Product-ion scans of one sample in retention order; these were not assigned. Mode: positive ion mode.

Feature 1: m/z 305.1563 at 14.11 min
main peaks: 305.154 303.142
other peaks: 235.906 135.079 91.042 80.946

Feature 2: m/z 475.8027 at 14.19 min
main peaks: 475.797 467.780 467.331 465.813 464.809 460.271 409.256 400.184 342.200 248.114 233.192 200.057 196.115 133.084 131.068 121.062 102.066 89.060

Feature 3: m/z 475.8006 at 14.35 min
main peaks: 474.295 473.331 467.792 467.290 464.800 459.289 419.242 411.232 408.752 407.223 331.169 276.155 221.131 177.109 166.091 158.961 133.084 121.063

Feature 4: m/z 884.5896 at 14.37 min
main peaks: 884.591 757.496 713.441 311.289 233.190 226.948 177.108 133.086 121.063
other peaks: 757.464 714.433 551.321 463.246 322.248 278.214 257.113 147.073 117.090

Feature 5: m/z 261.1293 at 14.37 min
main peaks: 261.131 261.097 260.198

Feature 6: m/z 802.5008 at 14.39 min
main peaks: 802.496 799.647 798.643 311.291
other peaks: 800.650 799.570 798.549 669.406 595.332 567.298 523.268 463.250 419.215 312.295 303.149 287.138 277.217 199.091

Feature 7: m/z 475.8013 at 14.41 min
main peaks: 475.798 467.791 467.289 464.816 451.239 411.221 326.198 304.218 279.152 211.133 210.111 177.108 166.093 135.077 133.087 122.070 121.066 89.057

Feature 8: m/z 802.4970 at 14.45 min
main peaks: 802.494
other peaks: 799.651 799.547 798.646 798.542 729.400 670.427 669.433 523.277 507.276 479.242 391.195 312.294 311.294 199.094 171.065 162.996 89.058

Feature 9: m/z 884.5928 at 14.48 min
main peaks: 884.590 713.438 277.216 233.188
other peaks: 868.589 867.577 801.484 757.467 714.453 641.336 314.899 259.205 226.951 165.089 149.095 147.074 133.084 89.060

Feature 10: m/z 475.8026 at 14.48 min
main peaks: 475.805 467.788 467.293 465.325 464.811 460.283 459.279 411.226 408.206 389.905 363.179 327.203 277.238 277.210 242.916 177.112 161.096 89.060

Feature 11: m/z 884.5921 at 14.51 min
main peaks: 884.594 277.212 233.187 147.079 133.082 89.057
other peaks: 868.558 867.577 867.550 845.530 552.325 515.148 235.967 226.967 226.947 177.127 177.108 175.096

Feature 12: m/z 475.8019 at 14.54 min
main peaks: 475.800 473.316 467.796 467.290 459.280 411.233 400.252 277.216 254.143 233.187 222.137 210.116 177.107 166.094 135.081 133.086 113.133 89.059

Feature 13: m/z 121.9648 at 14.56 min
main peaks: 121.965
other peaks: 82.936

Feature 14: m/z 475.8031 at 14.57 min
main peaks: 473.313 467.789 467.293 465.316 464.806 423.937 411.229 408.765 408.751 348.717 305.704 277.219 233.190 216.922 177.109 133.086 121.065 113.133

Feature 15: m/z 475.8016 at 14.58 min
main peaks: 475.803 467.785 467.290 465.816 465.299 464.799 411.704 411.206 409.747 409.234 408.751 317.698 304.192 277.215 233.189 209.113 200.952 121.066

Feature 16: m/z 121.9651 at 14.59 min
main peaks: 121.964
other peaks: 122.087

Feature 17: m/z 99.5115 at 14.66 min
main peaks: 98.010 97.009 93.985 88.001

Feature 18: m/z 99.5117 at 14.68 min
main peaks: 98.004 97.008 88.003
other peaks: 96.008 89.003 88.079 88.043 74.936

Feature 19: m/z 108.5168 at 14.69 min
main peaks: 107.008 105.008 98.012 96.008 95.009 93.956 90.943 87.002 83.996

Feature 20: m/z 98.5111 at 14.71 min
main peaks: 97.007 96.008 95.012 87.004
other peaks: 96.114 88.003 77.999

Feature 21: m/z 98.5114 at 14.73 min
main peaks: 96.008 87.005 86.010
other peaks: 96.999 90.945

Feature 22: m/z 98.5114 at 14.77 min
main peaks: 96.010 87.002 86.003
other peaks: 77.998

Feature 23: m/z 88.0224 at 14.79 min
main peaks: 86.006

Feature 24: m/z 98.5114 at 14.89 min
main peaks: 96.008 95.011 90.945 87.003
other peaks: 97.011 96.035 89.047 86.007 77.999

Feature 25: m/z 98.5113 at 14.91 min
main peaks: 96.009 95.010 87.003 86.006 77.999
other peaks: 97.007 90.959 90.948 88.949 88.002

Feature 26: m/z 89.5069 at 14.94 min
main peaks: 87.004 77.999
other peaks: 88.003 86.004

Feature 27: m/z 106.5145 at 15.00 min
main peaks: 97.010 96.008 88.004 87.004 86.003 77.998
other peaks: 99.010 94.011 90.951 88.933 74.933

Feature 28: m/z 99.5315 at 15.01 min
main peaks: 96.008 90.947 87.003
other peaks: 97.950 97.007 81.946

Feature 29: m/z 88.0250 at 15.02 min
main peaks: 88.024 86.003 79.020 78.996 77.998

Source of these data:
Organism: Citrus sinensis
Instrument: maXis 4G
Extract: ethanol (100%)
Material: leaf
Data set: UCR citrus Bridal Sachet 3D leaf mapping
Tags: citrus, orange, HLB, greening, leaf
Accession: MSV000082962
